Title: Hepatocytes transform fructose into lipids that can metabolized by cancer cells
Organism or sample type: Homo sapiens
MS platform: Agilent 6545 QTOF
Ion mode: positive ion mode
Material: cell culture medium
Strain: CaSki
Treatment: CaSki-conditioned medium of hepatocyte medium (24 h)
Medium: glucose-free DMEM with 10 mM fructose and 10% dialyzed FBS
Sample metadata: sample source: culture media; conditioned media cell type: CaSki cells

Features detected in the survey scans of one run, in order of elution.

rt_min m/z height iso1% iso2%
0.65 892.5 3.0e2 - -
0.65 1342.7 2.8e2 - -
0.71 529.4 4.7e2 - -
0.72 1254.7 3.7e2 - -
0.72 1650.6 3.1e2 - -
0.73 764.8 2.5e2 - -
0.73 1166.7 3.1e2 - -
0.74 214.9 4.6e2 - -
0.77 786.8 3.3e2 - -
0.77 543.3 2.9e2 - -
0.78 588.8 5.1e2 - -
0.78 566.8 3.3e2 - -
0.79 1342.7 3.1e2 - -
0.82 572.4 2.3e2 - -
0.85 764.8 3.5e2 - -
0.89 716.4 3.1e2 - -
0.92 484.4 2.9e2 - -
0.95 1672.6 2.6e2 - -
0.96 412.9 4.4e2 - -
0.97 487.4 4.5e2 - -
1.00 804.5 4.6e2 - -
1.02 610.8 3.1e2 - -
1.02 1254.7 3.1e2 - -
1.07 440.9 4.4e2 - -
1.07 214.9 3.6e2 - -
1.07 990.7 2.5e2 - -
1.08 786.8 3.0e2 - -
1.12 529.4 4.8e2 - -
1.12 764.8 3.0e2 - -
1.15 566.8 3.1e2 - -
1.17 242.9 4.1e2 - -
1.19 892.5 3.4e2 - -
1.19 1452.7 3.2e2 - -
1.19 1254.7 2.8e2 - -
1.20 280.3 2.8e2 - -
1.21 848.5 4.0e2 - -
1.22 588.8 3.7e2 - -
1.25 160.1 6.2e2 - -
1.26 768.5 4.9e2 - -
1.27 1100.3 4.4e2 - -
